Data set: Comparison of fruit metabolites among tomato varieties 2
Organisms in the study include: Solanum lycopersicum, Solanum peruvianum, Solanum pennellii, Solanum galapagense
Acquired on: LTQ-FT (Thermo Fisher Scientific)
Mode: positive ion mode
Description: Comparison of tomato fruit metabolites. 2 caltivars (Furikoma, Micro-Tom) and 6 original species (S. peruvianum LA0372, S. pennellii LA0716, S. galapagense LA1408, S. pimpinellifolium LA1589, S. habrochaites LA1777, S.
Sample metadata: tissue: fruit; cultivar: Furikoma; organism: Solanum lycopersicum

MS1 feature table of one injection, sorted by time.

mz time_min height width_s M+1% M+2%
551.853 9.24 7.8e3 56 - -
540.604 9.27 7.3e3 16 - -
235.175 9.27 3.4e3 46 - -
811.382 9.27 3.3e3 11 - -
811.917 9.30 2.6e4 158 - -
309.998 9.30 9.2e3 36 - -
295.267 9.30 6.1e3 46 - -
1103.663 9.30 2.9e3 16 - -
391.284 9.33 1.3e4 69 - -
142.097 9.33 4.6e3 9 - -
236.183 9.36 2.6e4 9 - -
810.876 9.36 7.9e3 34 - -
545.944 9.36 5.2e3 26 - -
252.217 9.39 1.1e4 107 - -
470.357 9.39 5.3e3 35 - -
294.260 9.39 3.5e3 21 - -
376.042 9.41 2.0e4 7 - -
812.419 9.41 6.3e3 34 - -
236.184 9.44 3.1e4 23 - -
198.185 9.44 1.7e4 58 - -
195.088 9.44 1.3e4 18 - -
811.436 9.44 5.6e3 30 - -
294.264 9.47 2.6e4 39 - -
266.232 9.47 2.4e4 12 - -
541.281 9.47 1.2e4 9 - -
540.938 9.47 4.3e3 13 - -
378.055 9.47 2.3e3 14 - -
235.182 9.50 1.5e4 12 - -
1146.752 9.50 8.4e3 28 56 -
269.811 9.50 5.7e3 29 - -
142.098 9.50 5.2e3 21 - -
379.043 9.50 4.1e3 37 - -
168.066 9.56 3.0e3 9 - -
210.061 9.59 2.0e4 14 - -
195.088 9.59 1.4e4 14 - -
810.843 9.63 2.9e3 18 - -
279.159 9.66 6.4e3 28 - -
236.187 9.66 2.6e3 14 - -
810.398 9.72 2.6e4 22 - -
381.035 9.72 1.3e4 29 - -
281.008 9.72 9.5e3 29 - -
810.935 9.72 6.4e3 33 - -
193.034 9.74 1.2e4 12 - -
1495.776 9.80 1.1e4 29 - -
1101.730 9.80 6.3e3 26 - -
379.033 9.80 5.3e3 14 - -
906.428 9.83 2.3e4 49 - -
437.972 9.83 1.2e4 14 - -
810.375 9.83 5.1e3 17 - -
230.990 9.86 2.2e4 11 - -
238.092 9.86 1.1e4 11 - -
801.308 9.89 2.1e4 33 45 -
309.998 9.89 1.2e4 116 - -
409.015 9.89 7.1e3 38 - -
423.017 9.93 1.8e4 13 - -
631.008 9.93 1.8e4 31 - -
823.035 9.93 9.7e3 27 - -
211.064 9.93 9.6e3 6 - -
1101.662 9.93 7.9e3 64 83 -
308.021 9.96 1.4e4 21 - -
619.057 9.96 1.3e4 33 - -
407.031 9.96 5.0e3 33 - -
381.036 9.99 1.6e4 35 - -
195.088 9.99 1.4e4 19 - -
1003.442 9.99 6.1e3 14 - -
234.056 9.99 2.7e3 16 - -
438.980 10.02 3.2e4 33 - -
376.042 10.02 2.4e4 55 - -
198.185 10.02 1.5e4 12 - -
407.043 10.02 1.4e4 17 - -
599.058 10.02 1.1e4 29 - -
907.431 10.02 1.1e4 25 - -
256.043 10.02 9.1e3 27 - -
601.046 10.05 2.6e4 33 - -
604.622 10.05 1.1e4 16 - -
596.051 10.05 6.6e3 21 61 -
423.017 10.09 1.7e4 12 - -
279.159 10.09 3.8e3 10 - -
596.062 10.12 2.9e4 29 43 -
238.092 10.12 1.7e4 16 - -
604.048 10.12 1.2e4 25 - -
700.061 10.12 9.2e3 17 - -
253.092 10.12 9.2e3 10 - -
143.118 10.12 8.8e3 83 - -
404.536 10.12 8.7e3 29 - -
791.084 10.12 6.9e3 21 - -
500.041 10.12 6.2e3 25 - -
215.016 10.12 5.8e3 19 - -
1102.665 10.12 5.4e3 8 - -
577.088 10.15 3.4e4 18 - -
1153.169 10.15 3.4e4 12 70 -
230.990 10.15 2.1e4 27 - -
692.075 10.15 1.7e4 18 - -
786.142 10.15 1.1e4 27 - -
769.099 10.15 7.3e3 25 - -
215.016 10.15 7.2e3 25 - -
500.048 10.19 3.4e4 29 37 -
1249.182 10.19 2.6e4 12 88 -
391.284 10.19 9.0e3 24 - -
1002.942 10.19 8.5e3 35 - -
321.093 10.19 8.0e3 6 - -
793.073 10.19 7.0e3 23 - -
234.063 10.19 7.0e3 20 - -
1249.636 10.19 6.5e3 8 - -
235.061 10.19 3.4e3 10 - -
404.035 10.22 3.1e4 29 - -
324.207 10.22 1.8e4 52 - -
799.105 10.22 8.2e3 14 - -
210.062 10.22 8.0e3 16 - -
410.023 10.25 7.8e3 31 - -
700.062 10.25 4.8e3 10 - -
256.129 10.28 6.4e3 10 - -
619.044 10.28 3.5e3 12 - -
906.930 10.32 2.2e4 51 23 -
382.030 10.32 9.1e3 12 - -
329.007 10.32 5.9e3 14 - -
540.939 10.32 4.8e3 14 - -
380.040 10.32 3.5e3 33 - -
281.008 10.38 6.0e3 18 - -
195.088 10.41 1.5e4 23 - -
604.955 10.41 5.5e3 16 - -
380.043 10.41 2.8e3 18 - -
377.036 10.45 4.6e3 12 - -
279.159 10.48 4.9e3 27 - -
252.217 10.51 8.5e3 15 - -
811.374 10.51 4.6e3 17 - -
168.066 10.51 3.6e3 13 - -
266.230 10.51 2.9e3 11 - -
811.401 10.54 1.1e4 20 - -
171.076 10.58 2.4e4 8 - -
207.159 10.58 1.2e4 21 - -
469.353 10.58 9.7e3 13 - -
541.281 10.58 8.1e3 23 - -
322.077 10.61 1.0e4 10 - -
834.909 10.61 4.7e3 13 - -
1102.664 10.61 4.7e3 19 - -
171.076 10.64 3.6e4 10 - -
266.233 10.64 1.9e4 37 - -
170.081 10.64 8.3e3 10 - -
610.310 10.64 2.5e3 10 - -
259.092 10.67 3.2e4 12 - -
332.134 10.67 8.5e3 17 - -
269.812 10.67 5.9e3 17 - -
359.750 10.67 5.8e3 19 - -
198.185 10.71 1.7e4 50 - -
215.848 10.71 5.2e3 8 - -
172.170 10.71 4.6e3 37 - -
236.184 10.74 2.9e4 13 - -
1101.728 10.74 3.8e3 31 - -
381.035 10.80 1.3e4 53 - -
287.222 10.86 7.4e3 11 - -
834.908 10.86 4.5e3 9 - -
813.218 10.89 1.4e4 11 - -
792.287 10.89 9.7e3 11 - -
250.209 10.89 9.0e3 36 - -
625.275 10.89 6.9e3 40 - -
295.267 10.89 5.3e3 30 - -
738.323 10.92 1.1e4 11 - -
1119.724 10.92 9.4e3 109 - -
143.118 10.92 8.6e3 9 - -
469.353 10.96 1.7e4 31 - -
811.436 10.96 5.8e3 76 - -
609.309 10.96 4.8e3 41 - -
391.284 10.99 1.1e4 31 - -
810.844 11.02 3.6e3 28 - -
224.186 11.05 7.8e3 55 - -
755.062 11.05 6.0e3 40 - -
377.034 11.05 3.6e3 15 - -
379.039 11.09 3.4e4 15 - -
198.185 11.09 1.5e4 42 - -
307.584 11.09 1.3e4 6 - -
207.159 11.09 1.1e4 11 - -
236.184 11.12 2.8e4 15 - -
195.088 11.15 1.3e4 91 - -
610.303 11.15 5.2e3 26 - -
810.948 11.15 4.8e3 42 - -
223.381 11.15 3.9e3 9 - -
540.612 11.18 3.1e4 81 - -
308.091 11.18 4.9e3 20 - -
613.159 11.21 1.8e4 13 - -
308.081 11.21 1.4e4 15 - -
307.079 11.21 9.5e3 15 - -
235.169 11.21 3.3e3 15 - -
266.232 11.24 1.9e4 32 - -
382.029 11.24 9.1e3 42 - -
551.853 11.24 8.4e3 82 - -
143.118 11.24 8.2e3 36 - -
279.159 11.24 5.1e3 28 - -
308.000 11.27 8.0e3 23 - -
1147.755 11.27 5.2e3 25 - -
810.446 11.27 5.2e3 40 - -
376.042 11.31 2.2e4 36 - -
378.038 11.31 2.1e4 63 - -
207.159 11.31 1.2e4 13 - -
539.619 11.31 8.3e3 38 - -
540.939 11.31 5.5e3 13 - -
609.241 11.31 4.8e3 63 - -
810.342 11.31 3.5e3 17 - -
810.398 11.34 3.4e4 40 - -
198.186 11.34 1.2e4 17 - -
